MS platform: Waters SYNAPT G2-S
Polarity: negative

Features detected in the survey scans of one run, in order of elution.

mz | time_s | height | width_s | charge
613.153 | 83 | 4.8e2 | 12 | -
393.101 | 84 | 2.8e3 | 6 | 1
171.028 | 84 | 2.5e3 | 11 | 1
318.086 | 84 | 1.2e3 | 12 | -
392.092 | 84 | 1.1e3 | 8 | -
288.053 | 84 | 1.0e3 | 13 | -
477.180 | 84 | 9.6e2 | 12 | 1
409.193 | 84 | 9.2e2 | 11 | -
450.132 | 84 | 8.9e2 | 6 | -
232.998 | 84 | 8.7e2 | 10 | -
324.104 | 84 | 7.8e2 | 11 | -
251.939 | 84 | 7.5e2 | 13 | -
259.999 | 84 | 6.6e2 | 5 | -
403.176 | 84 | 6.3e2 | 6 | -
518.120 | 84 | 6.2e2 | 4 | -
386.075 | 84 | 6.0e2 | 12 | -
535.222 | 84 | 6.0e2 | 4 | -
476.093 | 84 | 5.5e2 | 8 | -
603.208 | 84 | 4.6e2 | 5 | -
376.128 | 84 | 4.5e2 | 5 | -
546.178 | 85 | 5.9e2 | 5 | -
614.166 | 85 | 5.0e2 | 10 | -
572.214 | 86 | 1.3e3 | 11 | -
504.227 | 86 | 1.2e3 | 12 | -
436.239 | 86 | 1.2e3 | 7 | 1
361.106 | 86 | 1.1e3 | 15 | 1
413.121 | 86 | 8.5e2 | 17 | 1
230.013 | 86 | 5.0e2 | 23 | -
589.315 | 86 | 4.7e2 | 13 | -
419.138 | 87 | 2.3e3 | 12 | -
345.134 | 87 | 2.3e3 | 12 | 1
325.107 | 87 | 1.7e3 | 6 | 1
188.046 | 87 | 1.4e3 | 23 | -
555.112 | 87 | 9.3e2 | 12 | -
430.223 | 87 | 7.9e2 | 11 | -
227.067 | 87 | 5.4e2 | 6 | -
260.045 | 88 | 3.6e3 | 21 | 1
334.049 | 88 | 1.8e3 | 15 | -
487.125 | 88 | 1.5e3 | 13 | -
266.063 | 88 | 1.1e3 | 20 | -
640.201 | 88 | 6.6e2 | 11 | -
277.084 | 88 | 6.3e2 | 22 | -
470.022 | 88 | 5.5e2 | 14 | -
533.005 | 90 | 5.1e2 | 7 | -
549.096 | 90 | 5.0e2 | 19 | -
190.043 | 90 | 5.0e2 | 22 | -
617.082 | 91 | 4.3e2 | 16 | -
379.087 | 92 | 1.1e3 | 10 | 1
165.964 | 92 | 4.9e2 | 9 | -
488.136 | 93 | 3.0e3 | 8 | 1
556.123 | 93 | 2.4e3 | 8 | -
325.032 | 93 | 2.4e3 | 8 | 1
471.035 | 93 | 1.3e3 | 11 | -
709.197 | 93 | 1.2e3 | 8 | -
710.208 | 93 | 1.1e3 | 5 | -
539.023 | 93 | 9.0e2 | 7 | 1
550.105 | 93 | 7.0e2 | 6 | -
276.018 | 93 | 6.8e2 | 23 | -
452.086 | 93 | 6.8e2 | 9 | -
777.185 | 93 | 6.0e2 | 8 | -
761.096 | 93 | 6.0e2 | 10 | -
481.109 | 93 | 5.4e2 | 12 | 1
635.196 | 93 | 5.4e2 | 6 | -
794.286 | 93 | 5.2e2 | 4 | -
414.070 | 93 | 4.3e2 | 10 | -
862.276 | 93 | 4.3e2 | 7 | -
625.121 | 94 | 2.3e3 | 6 | 1
403.047 | 94 | 1.8e3 | 8 | 1
573.224 | 94 | 1.7e3 | 5 | -
641.212 | 94 | 1.6e3 | 6 | 1
624.110 | 94 | 1.5e3 | 10 | -
351.151 | 94 | 1.3e3 | 21 | -
397.030 | 94 | 1.0e3 | 6 | -
482.120 | 94 | 9.5e2 | 6 | -
693.107 | 94 | 7.8e2 | 7 | -
387.024 | 94 | 7.7e2 | 6 | -
726.300 | 94 | 6.8e2 | 4 | -
325.998 | 94 | 6.0e2 | 13 | -
366.997 | 94 | 5.7e2 | 8 | -
567.207 | 94 | 4.6e2 | 4 | -
328.032 | 95 | 1.0e3 | 21 | -
692.099 | 95 | 8.2e2 | 10 | -
464.007 | 95 | 6.5e2 | 5 | -
224.057 | 95 | 5.7e2 | 8 | -
607.007 | 95 | 5.6e2 | 12 | -
188.002 | 95 | 5.4e2 | 10 | -
402.036 | 96 | 1.2e3 | 14 | -
396.020 | 96 | 6.8e2 | 5 | -
470.026 | 96 | 4.7e2 | 15 | -
282.084 | 97 | 1.9e3 | 6 | -
538.014 | 97 | 5.3e2 | 7 | -
350.072 | 98 | 9.1e2 | 6 | -
283.264 | 98 | 7.0e2 | 33 | -
182.046 | 99 | 9.9e2 | 8 | -
138.056 | 99 | 5.5e2 | 9 | -
279.857 | 99 | 4.2e2 | 41 | -
194.905 | 101 | 9.6e2 | 57 | -
172.061 | 103 | 6.3e2 | 4 | -
102.957 | 103 | 6.1e2 | 25 | -
186.930 | 103 | 5.3e2 | 99 | -
